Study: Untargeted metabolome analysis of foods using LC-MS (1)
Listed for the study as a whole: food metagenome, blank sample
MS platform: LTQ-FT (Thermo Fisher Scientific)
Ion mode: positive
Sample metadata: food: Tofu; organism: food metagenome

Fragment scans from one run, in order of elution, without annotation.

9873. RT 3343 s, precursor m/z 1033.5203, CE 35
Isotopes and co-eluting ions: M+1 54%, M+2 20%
abundant, above 50% of base peak | 497.3624,655.4388,857.7212,1015.9141
less abundant, 10-50% | 437.2924,595.2365,686.5029,954.1451

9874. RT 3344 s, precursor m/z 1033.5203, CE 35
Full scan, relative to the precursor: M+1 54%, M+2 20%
abundant, above 50% of base peak | 561.8740,881.7150

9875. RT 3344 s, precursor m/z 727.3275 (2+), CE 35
abundant, above 50% of base peak | 468.8657,707.3506,708.5873,768.7456,991.3659
less abundant, 10-50% | 215.1349,255.1068,355.1340,399.2320,457.6392,460.1945,819.2071,869.2192,948.6235

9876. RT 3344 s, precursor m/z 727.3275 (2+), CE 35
abundant, above 50% of base peak | 479.6206,709.5578,710.6804,891.9971,990.9915,991.6463
less abundant, 10-50% | 305.3030,316.8477,421.2647,508.3545,593.7307,673.9507,1164.8248

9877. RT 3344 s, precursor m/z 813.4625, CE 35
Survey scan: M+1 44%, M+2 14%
abundant, above 50% of base peak | 439.3766,457.3862,615.2620
less abundant, 10-50% | 421.2788,597.4965,633.2641
low abundance, below 10% | 365.2167,381.3942,383.4052,427.3653,455.4460,579.6489,795.3212

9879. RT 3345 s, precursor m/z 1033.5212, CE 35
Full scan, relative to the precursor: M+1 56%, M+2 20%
abundant, above 50% of base peak | 391.8356,441.4891
less abundant, 10-50% | 479.2746

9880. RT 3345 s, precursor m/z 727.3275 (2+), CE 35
abundant, above 50% of base peak | 541.3777,709.3292,988.3060,1304.4950
less abundant, 10-50% | 704.3820
low abundance, below 10% | 530.2651

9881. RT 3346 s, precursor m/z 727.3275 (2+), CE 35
abundant, above 50% of base peak | 675.2167,709.4578,968.2229,991.0215,1015.7664,1087.5144,1321.4161
less abundant, 10-50% | 408.8307,586.2676,598.3251,818.7531,991.6691,1129.0326,1208.3667

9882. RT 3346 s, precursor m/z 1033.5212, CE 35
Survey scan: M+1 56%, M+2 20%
abundant, above 50% of base peak | 638.9734,655.2800,989.3118,1012.9985
less abundant, 10-50% | 607.4329,681.3295,690.5476,806.2372,808.9852

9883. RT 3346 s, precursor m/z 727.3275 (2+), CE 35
abundant, above 50% of base peak | 691.8211,787.2366,1432.2008
less abundant, 10-50% | 490.8397,590.2744,626.9858,704.9659

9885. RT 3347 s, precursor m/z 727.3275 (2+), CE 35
abundant, above 50% of base peak | 650.9658,654.4775,831.3157,894.2664,1018.2516
less abundant, 10-50% | 327.0945,339.3060,418.4064,527.2796,549.4820,557.0327,617.4323,710.6711,852.3625

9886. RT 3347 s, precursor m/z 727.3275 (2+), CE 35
abundant, above 50% of base peak | 991.0464,1122.9597
less abundant, 10-50% | 319.1220,455.5212,547.9843,665.9948,677.7123,682.2847,683.6691,693.6318,709.2370,814.3824,829.4025,909.0624

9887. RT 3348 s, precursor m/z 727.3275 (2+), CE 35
abundant, above 50% of base peak | 991.9656
less abundant, 10-50% | 292.9883,473.1510,543.7315,556.6992,625.5388,667.7122,668.3685,679.4410,682.3420,846.1706,1013.2127,1046.5217,1124.1978

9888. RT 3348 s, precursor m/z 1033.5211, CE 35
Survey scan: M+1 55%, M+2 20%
abundant, above 50% of base peak | 349.8004,672.2017,738.4836,794.6587,1003.0629
less abundant, 10-50% | 415.2530,891.7982

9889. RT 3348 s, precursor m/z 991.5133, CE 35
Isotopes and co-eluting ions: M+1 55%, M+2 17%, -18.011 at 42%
abundant, above 50% of base peak | 631.4706
less abundant, 10-50% | 378.9969,425.3212,473.2709,490.1715,613.6850,649.0228,973.2948
low abundance, below 10% | 303.0537,309.0955,397.0443,415.3840,442.7562,825.6855

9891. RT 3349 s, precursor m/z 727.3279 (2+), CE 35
abundant, above 50% of base peak | 648.7252,677.4922,855.4279,867.8318,908.5753,991.2272,992.5821
less abundant, 10-50% | 226.1427,582.6757,653.5117,703.4695,710.7057,773.4942,809.8896

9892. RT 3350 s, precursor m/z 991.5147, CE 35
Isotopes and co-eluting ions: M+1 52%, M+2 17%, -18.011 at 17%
abundant, above 50% of base peak | 437.5237,473.3762,649.1991
less abundant, 10-50% | 394.0204,397.4353,455.2567,595.2754,613.3922,629.5151,630.2642,631.1841,647.9448,653.1320,829.0408

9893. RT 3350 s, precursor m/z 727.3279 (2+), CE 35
abundant, above 50% of base peak | 647.4294,717.7033,886.1860
less abundant, 10-50% | 337.5473,607.1458,662.9877,694.2972,786.3464,846.0087,916.2355,981.9895,1071.2122
low abundance, below 10% | 627.9449,692.8158

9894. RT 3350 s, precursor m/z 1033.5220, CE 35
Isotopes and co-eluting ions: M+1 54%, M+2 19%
abundant, above 50% of base peak | 603.2380,859.4484

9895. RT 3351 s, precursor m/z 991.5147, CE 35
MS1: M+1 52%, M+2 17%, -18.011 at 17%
abundant, above 50% of base peak | 631.2367,648.8823,691.2819
less abundant, 10-50% | 391.4367,425.1818,425.8251,474.2904,535.5516,613.4004,667.3165,829.3931,830.3405,886.3239,956.3699

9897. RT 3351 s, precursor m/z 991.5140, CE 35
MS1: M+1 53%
abundant, above 50% of base peak | 437.4423,473.4019,631.1493,829.3678
less abundant, 10-50% | 320.9927,397.2874,435.1436,455.1506,472.0336,501.2538,613.4290,630.1752,654.6274,973.4004

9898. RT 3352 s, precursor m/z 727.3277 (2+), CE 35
abundant, above 50% of base peak | 778.5167
less abundant, 10-50% | 256.2907,622.8254,646.0002,649.4121,711.4631,915.7005,992.3157,999.4464,1016.6171,1281.7367
low abundance, below 10% | 637.1420,663.4553,927.9021

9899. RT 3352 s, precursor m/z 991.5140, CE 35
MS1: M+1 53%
abundant, above 50% of base peak | 455.3455,473.2035,613.2612,631.2587,649.1075,829.1447
less abundant, 10-50% | 359.1533,419.3895,425.1210,437.4152,473.8672,650.0081,666.8553
low abundance, below 10% | 723.8996

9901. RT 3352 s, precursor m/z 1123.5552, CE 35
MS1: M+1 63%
abundant, above 50% of base peak | 378.8932,574.2378,879.2335,886.1930
less abundant, 10-50% | 698.5748,803.8627,858.1945,878.2804,891.4705,991.0803,1087.6295,1105.5867

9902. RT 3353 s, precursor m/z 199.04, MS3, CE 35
abundant, above 50% of base peak | 181.0477
less abundant, 10-50% | 171.1464
low abundance, below 10% | 153.1976,168.9303,184.1172

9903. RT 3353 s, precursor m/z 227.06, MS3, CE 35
abundant, above 50% of base peak | 199.1794
less abundant, 10-50% | 157.0302,171.1546,185.1405
low abundance, below 10% | 148.8723,181.2145,212.0212

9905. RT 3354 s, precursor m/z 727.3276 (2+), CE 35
abundant, above 50% of base peak | 716.9535,883.5651
less abundant, 10-50% | 233.2415,286.0226,439.6758,531.7607,564.2387,630.3423,682.1849,1201.6567

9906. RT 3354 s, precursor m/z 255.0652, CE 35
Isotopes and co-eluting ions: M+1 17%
abundant, above 50% of base peak | 199.1281,227.1202
less abundant, 10-50% | 136.9903,144.9631,237.1427
low abundance, below 10% | 149.0768,164.9676,181.1193,200.1530,209.1254,211.0813,228.1397

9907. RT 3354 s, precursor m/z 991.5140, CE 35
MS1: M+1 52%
abundant, above 50% of base peak | 437.3988,455.2626,613.3563,631.3556,648.9567,829.1688
less abundant, 10-50% | 419.4789,425.4535,473.1660,473.7849,554.7822,595.3829,614.6294,667.0837

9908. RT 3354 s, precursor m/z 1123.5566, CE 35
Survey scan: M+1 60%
abundant, above 50% of base peak | 582.2865,991.0005,1024.8789
less abundant, 10-50% | 488.2065,719.5658,763.5345,785.2003,878.7871,891.9662,1050.8125,1087.4199,1091.5172

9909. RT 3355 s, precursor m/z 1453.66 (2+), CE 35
abundant, above 50% of base peak | 1970.8597,1989.0909
less abundant, 10-50% | 1891.0458,1926.5419,1929.0658,1931.6007,1941.9332,1956.9281,1961.4396,1971.8323,1983.2897,1993.6946
low abundance, below 10% | 1977.1083,1994.6545

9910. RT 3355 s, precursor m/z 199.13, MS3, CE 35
abundant, above 50% of base peak | 181.0705
less abundant, 10-50% | 131.0318,169.0575,171.0991,184.1732

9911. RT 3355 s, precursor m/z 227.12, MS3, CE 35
abundant, above 50% of base peak | 199.1312
less abundant, 10-50% | 129.0599,148.9336,153.0055,156.9598,181.1285,184.7620,209.0826
low abundance, below 10% | 132.8461,184.1385,210.1601

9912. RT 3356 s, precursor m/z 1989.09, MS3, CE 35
abundant, above 50% of base peak | 1952.4255
less abundant, 10-50% | 1877.4192,1910.0681,1918.8860,1972.6746,1980.6589,1987.0706
low abundance, below 10% | 1875.9761,1933.4331,1962.8533,1969.1785,1982.8760,1983.5867,1984.7546

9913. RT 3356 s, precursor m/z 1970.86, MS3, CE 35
abundant, above 50% of base peak | 1884.5776,1900.4185
less abundant, 10-50% | 1799.2771,1834.7410,1844.8235,1904.3354,1905.8457,1923.0134,1927.8181,1955.6934,1956.3853
low abundance, below 10% | 1861.4067,1869.0317,1910.7361

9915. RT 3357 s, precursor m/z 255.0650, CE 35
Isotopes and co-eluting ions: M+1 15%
abundant, above 50% of base peak | 199.0291,227.1275
less abundant, 10-50% | 136.9531,237.0788
low abundance, below 10% | 145.0139,180.9414,185.0367,200.0800,209.1514,228.0802

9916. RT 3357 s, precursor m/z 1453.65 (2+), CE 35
abundant, above 50% of base peak | 1920.9539,1961.8728
less abundant, 10-50% | 1886.3199,1891.8876,1926.3558,1929.7504,1939.7120,1949.1866,1969.5671,1982.2308,1988.9303,1989.6459,1990.8915
low abundance, below 10% | 1900.3605

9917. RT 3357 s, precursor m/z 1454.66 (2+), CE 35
abundant, above 50% of base peak | 1856.7770,1922.8871,1990.1761
less abundant, 10-50% | 1830.5881,1835.9308,1859.0359,1896.3551,1910.4510,1918.3446,1926.1262,1950.7115,1955.6915,1975.5375,1994.6536

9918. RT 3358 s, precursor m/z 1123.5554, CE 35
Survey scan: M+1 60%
abundant, above 50% of base peak | 989.9417,991.3489,1082.9548
less abundant, 10-50% | 643.5977,758.2246,782.5378,891.2511,917.3531,955.6688,960.6139,971.3784,1089.8925
low abundance, below 10% | 891.8694

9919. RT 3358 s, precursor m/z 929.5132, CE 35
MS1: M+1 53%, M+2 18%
abundant, above 50% of base peak | 885.7028,893.5770
less abundant, 10-50% | 565.8687,581.1257,803.9553,911.8550

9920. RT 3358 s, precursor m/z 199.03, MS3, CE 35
abundant, above 50% of base peak | 181.1101
less abundant, 10-50% | 153.1636,157.2337,171.1036
low abundance, below 10% | 155.0764,169.1503

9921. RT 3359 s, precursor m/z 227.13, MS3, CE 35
abundant, above 50% of base peak | 198.9851
less abundant, 10-50% | 157.0855,212.0204
low abundance, below 10% | 153.0513,171.0930,181.0696,185.2029

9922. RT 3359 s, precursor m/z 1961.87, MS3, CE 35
abundant, above 50% of base peak | 1938.9250,1956.3757
less abundant, 10-50% | 1796.7378,1798.2627,1806.2668,1852.4863,1870.8804,1896.5671,1918.2314,1924.2903,1930.8672,1939.7083,1952.9807,1960.3582

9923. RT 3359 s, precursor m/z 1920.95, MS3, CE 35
abundant, above 50% of base peak | 1854.8489
less abundant, 10-50% | 1711.2292,1811.5852,1837.8149,1889.2341,1894.3818,1909.9824,1911.9324
low abundance, below 10% | 1676.3120,1737.6726,1793.6560,1830.1038,1884.0051,1890.5803

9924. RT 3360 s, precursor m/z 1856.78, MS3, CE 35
abundant, above 50% of base peak | 1847.8386
less abundant, 10-50% | 1844.1267
low abundance, below 10% | 1756.3434,1798.4823,1804.6359

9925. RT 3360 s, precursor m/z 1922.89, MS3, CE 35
abundant, above 50% of base peak | 1831.0085,1847.5901
less abundant, 10-50% | 1763.6614,1780.5952,1797.2478,1815.9927,1898.7534,1902.6509,1907.4541,1908.8540,1910.6157,1911.5952,1916.4990
low abundance, below 10% | 1889.5205

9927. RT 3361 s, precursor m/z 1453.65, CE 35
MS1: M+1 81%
abundant, above 50% of base peak | 840.8982,970.4386
less abundant, 10-50% | 1007.3735,1237.9655

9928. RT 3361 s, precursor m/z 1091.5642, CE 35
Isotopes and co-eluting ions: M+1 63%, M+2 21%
abundant, above 50% of base peak | 312.1664
less abundant, 10-50% | 341.0330,438.3489

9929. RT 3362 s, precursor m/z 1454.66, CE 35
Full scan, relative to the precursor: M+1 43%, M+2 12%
abundant, above 50% of base peak | 683.5548
less abundant, 10-50% | 576.0161,804.4362,879.5656

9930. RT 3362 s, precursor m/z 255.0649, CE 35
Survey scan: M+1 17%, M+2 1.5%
abundant, above 50% of base peak | 136.8987,199.0347,227.0751
less abundant, 10-50% | 144.9395,200.0455,228.1039,237.0207
low abundance, below 10% | 138.0341,165.0734,181.1669,185.0876,209.1062,211.0651,238.0246

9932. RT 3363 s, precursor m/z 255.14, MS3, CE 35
abundant, above 50% of base peak | 199.1345,227.1499
less abundant, 10-50% | 137.0198,164.8098,184.9880,237.1398
low abundance, below 10% | 145.0538,200.1354,209.0642,210.9904,238.0002

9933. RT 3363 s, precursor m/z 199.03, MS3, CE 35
abundant, above 50% of base peak | 181.0846
less abundant, 10-50% | 130.9360,171.1045
low abundance, below 10% | 129.1017,153.0959,156.9930,168.9120

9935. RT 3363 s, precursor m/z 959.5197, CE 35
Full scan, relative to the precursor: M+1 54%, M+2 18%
abundant, above 50% of base peak | 475.4485,797.2241,806.5776
less abundant, 10-50% | 303.6747,315.0898,390.8935,457.2294,615.3777,630.4743,632.8598,677.5388,759.1940,915.7175,940.7858

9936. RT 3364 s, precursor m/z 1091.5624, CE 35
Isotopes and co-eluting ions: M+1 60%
abundant, above 50% of base peak | 528.9171,703.6987

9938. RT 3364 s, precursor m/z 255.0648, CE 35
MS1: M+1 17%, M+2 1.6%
abundant, above 50% of base peak | 199.0457,227.0623,255.0670
less abundant, 10-50% | 136.9221,200.0649,228.1051,237.0802
low abundance, below 10% | 138.0447,144.9507,157.0942,181.0688,185.0372,211.0528,238.1436

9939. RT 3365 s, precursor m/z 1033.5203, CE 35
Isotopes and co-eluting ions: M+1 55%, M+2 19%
abundant, above 50% of base peak | 497.2373
less abundant, 10-50% | 347.5150,963.7195

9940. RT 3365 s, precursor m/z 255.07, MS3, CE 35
abundant, above 50% of base peak | 198.9835,227.0529
less abundant, 10-50% | 136.9922,144.9402,228.2843,237.0319
low abundance, below 10% | 132.8683,149.0285,157.1131,159.0803,181.0423,211.0514

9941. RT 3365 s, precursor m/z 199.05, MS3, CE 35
abundant, above 50% of base peak | 181.0946
less abundant, 10-50% | 153.1266,169.0349,170.9204
low abundance, below 10% | 131.0260,157.1547

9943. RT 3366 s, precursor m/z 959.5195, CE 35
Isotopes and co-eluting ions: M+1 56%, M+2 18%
abundant, above 50% of base peak | 525.9869,673.5381,750.3049,813.0738,940.7083
less abundant, 10-50% | 377.7575,439.3116,520.1630,615.2601,633.6484,844.1590,852.4352,859.3032,904.4394

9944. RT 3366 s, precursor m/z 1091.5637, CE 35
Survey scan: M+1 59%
abundant, above 50% of base peak | 618.0272,915.4584

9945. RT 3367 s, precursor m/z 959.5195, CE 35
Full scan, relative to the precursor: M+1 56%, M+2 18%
abundant, above 50% of base peak | 634.2292,814.4058
less abundant, 10-50% | 514.2982,599.3340,615.3382,916.4818

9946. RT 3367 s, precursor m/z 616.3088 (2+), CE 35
abundant, above 50% of base peak | 461.9969,535.2554,597.4426,598.3624,923.2715
less abundant, 10-50% | 275.2826,293.5055,372.2027,453.0131,487.6490,572.5060,584.7967,747.3527,922.2623

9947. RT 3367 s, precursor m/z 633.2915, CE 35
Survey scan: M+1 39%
abundant, above 50% of base peak | 601.2658
less abundant, 10-50% | 510.3230
low abundance, below 10% | 460.3323

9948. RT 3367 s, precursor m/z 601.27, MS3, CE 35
abundant, above 50% of base peak | 460.3265
less abundant, 10-50% | 464.2999,478.2928,583.2962
low abundance, below 10% | 337.0565,465.2277

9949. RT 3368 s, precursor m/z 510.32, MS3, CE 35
abundant, above 50% of base peak | 478.2411
less abundant, 10-50% | 337.1436,369.2729
low abundance, below 10% | 338.1558,370.3835

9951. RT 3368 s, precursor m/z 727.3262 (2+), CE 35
abundant, above 50% of base peak | 353.9556,478.5266,550.5539,605.2172,708.7963,969.4526,990.8984,1123.0323
less abundant, 10-50% | 599.4251,645.3307,802.0927,859.5079,934.9238,1192.3468

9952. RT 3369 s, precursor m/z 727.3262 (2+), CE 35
abundant, above 50% of base peak | 991.2758
less abundant, 10-50% | 330.7282,455.0502,468.0485,555.9727,645.8421,953.2202,1128.8657
low abundance, below 10% | 331.4491,473.4230,564.8519,631.0012,682.6542,935.2589

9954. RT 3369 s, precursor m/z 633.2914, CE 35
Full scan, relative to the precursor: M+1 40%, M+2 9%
abundant, above 50% of base peak | 601.2589
less abundant, 10-50% | 510.2356
low abundance, below 10% | 460.3683

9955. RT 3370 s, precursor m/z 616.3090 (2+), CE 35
abundant, above 50% of base peak | 462.1932,487.3224,543.3014,597.4024,598.3474
less abundant, 10-50% | 365.2607,366.2197,381.1918,421.0573,454.0439,516.5237,579.4935,747.4409,923.1530

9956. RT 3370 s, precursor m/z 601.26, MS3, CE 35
abundant, above 50% of base peak | 460.2771
less abundant, 10-50% | 478.2287,583.3693
low abundance, below 10% | 337.1367,464.2656,465.1963,466.3323

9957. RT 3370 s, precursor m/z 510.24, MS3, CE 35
abundant, above 50% of base peak | 478.2940
less abundant, 10-50% | 337.1445,369.2661
low abundance, below 10% | 370.2677

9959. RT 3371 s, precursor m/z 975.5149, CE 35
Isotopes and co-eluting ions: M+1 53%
abundant, above 50% of base peak | 457.0258,615.3809,875.1964,915.6085
less abundant, 10-50% | 343.1994,439.3934,633.0178,813.2927,873.8282,957.0208
low abundance, below 10% | 485.0447,525.6060,568.8771,722.9691

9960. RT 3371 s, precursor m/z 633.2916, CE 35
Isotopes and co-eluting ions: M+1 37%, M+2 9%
abundant, above 50% of base peak | 601.2927
less abundant, 10-50% | 510.1974
low abundance, below 10% | 460.3281

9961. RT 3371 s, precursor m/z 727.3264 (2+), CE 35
abundant, above 50% of base peak | 645.5728
less abundant, 10-50% | 473.5386,495.3750,627.8492,638.4605,708.6450,801.1327,814.0941,829.0076,869.3909,1015.1771,1031.3809,1123.4192,1127.3207

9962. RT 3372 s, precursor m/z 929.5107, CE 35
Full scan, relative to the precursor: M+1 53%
abundant, above 50% of base peak | 663.2326
less abundant, 10-50% | 749.4748,843.5154,893.5842

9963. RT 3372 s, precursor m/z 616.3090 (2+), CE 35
abundant, above 50% of base peak | 462.1251,579.3750,597.3397
less abundant, 10-50% | 365.1983,372.1414,404.6237,421.4585,439.5596,486.7867,487.4568,525.4635,580.1932,593.3869,598.3289

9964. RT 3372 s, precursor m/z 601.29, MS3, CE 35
abundant, above 50% of base peak | 460.2851,478.2487
less abundant, 10-50% | 583.3886
low abundance, below 10% | 337.1553,464.3869,465.3170

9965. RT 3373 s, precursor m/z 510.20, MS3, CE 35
abundant, above 50% of base peak | 478.1245
less abundant, 10-50% | 337.1895,369.1979
low abundance, below 10% | 370.2646

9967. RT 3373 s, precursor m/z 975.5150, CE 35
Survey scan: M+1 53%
abundant, above 50% of base peak | 765.0527,940.9082
less abundant, 10-50% | 420.7201,615.2026,632.7272,813.6635,915.6574

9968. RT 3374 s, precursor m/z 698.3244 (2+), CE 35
abundant, above 50% of base peak | 680.5282,789.0208
less abundant, 10-50% | 440.2906,458.3074,521.3003,536.5089,540.3688,557.3233,619.0961,638.8101,648.5942,666.1838,795.0394
low abundance, below 10% | 650.4036

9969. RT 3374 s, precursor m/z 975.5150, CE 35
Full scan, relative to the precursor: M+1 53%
abundant, above 50% of base peak | 382.2171,439.2096,457.3655,615.1638,634.1765,814.2766
less abundant, 10-50% | 440.2166,486.0239,616.4573,633.2637,775.6129,799.0054

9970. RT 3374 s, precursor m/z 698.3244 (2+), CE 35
abundant, above 50% of base peak | 975.0206
less abundant, 10-50% | 337.2769,522.6551,530.2143,569.8857,573.9172,580.5615,662.5408,678.2955,680.1389,892.7158,929.8997
low abundance, below 10% | 331.3034,518.4675

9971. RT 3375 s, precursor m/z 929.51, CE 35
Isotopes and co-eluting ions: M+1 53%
abundant, above 50% of base peak | 474.8417

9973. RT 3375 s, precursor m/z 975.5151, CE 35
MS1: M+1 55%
abundant, above 50% of base peak | 609.3196,615.2413,834.4635,926.7155
less abundant, 10-50% | 457.5056,561.8756,586.4469,925.8283,949.8917

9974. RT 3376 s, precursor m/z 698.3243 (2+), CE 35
abundant, above 50% of base peak | 665.8076,924.4227
less abundant, 10-50% | 316.5306,429.3195,518.1918,530.2911,576.1478,581.5334,612.7758,651.7436,666.5191,680.3971
low abundance, below 10% | 225.4635

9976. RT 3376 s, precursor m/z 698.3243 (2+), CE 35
abundant, above 50% of base peak | 653.1926,662.2324,666.2001,667.1459,790.3912,900.6552
less abundant, 10-50% | 440.4796,521.2787,557.4534,569.1940,639.7276,680.2906,681.6159,921.3987

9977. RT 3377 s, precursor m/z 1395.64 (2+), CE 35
abundant, above 50% of base peak | 1959.6652,1971.3099,1983.2341
less abundant, 10-50% | 1923.0013,1932.9299,1961.9147,1967.2955,1977.8719,1978.9503,1981.4227,1984.8206,1987.9177,1989.9281,1990.6691

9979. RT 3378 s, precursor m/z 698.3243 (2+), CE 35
abundant, above 50% of base peak | 491.0983,574.6012,665.9566,680.0650,788.6048
less abundant, 10-50% | 441.1499,540.3190,573.8566,652.5583,654.3416
low abundance, below 10% | 653.7157

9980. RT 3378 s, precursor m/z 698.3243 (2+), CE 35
abundant, above 50% of base peak | 518.4336,680.3736
less abundant, 10-50% | 255.1559,334.1980,449.9977,455.0868,556.5901,593.8159,617.0482,636.6996,654.7283,655.5341,665.9344
low abundance, below 10% | 813.0444

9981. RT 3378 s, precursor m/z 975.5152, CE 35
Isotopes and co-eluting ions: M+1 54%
abundant, above 50% of base peak | 457.2990,616.1946,651.5308,683.5304,958.4438
less abundant, 10-50% | 388.9627,439.1570,440.2380,458.3586,561.5704,598.2198,813.2959,932.1277
low abundance, below 10% | 633.2703

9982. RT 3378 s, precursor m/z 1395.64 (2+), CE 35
abundant, above 50% of base peak | 1972.8319,1997.3738
less abundant, 10-50% | 1922.6385,1926.5983,1970.8450,1977.4147,1989.4832,1996.4093,1999.1674
low abundance, below 10% | 1907.9563,1980.1257,1980.9193,1983.9220,1993.9142
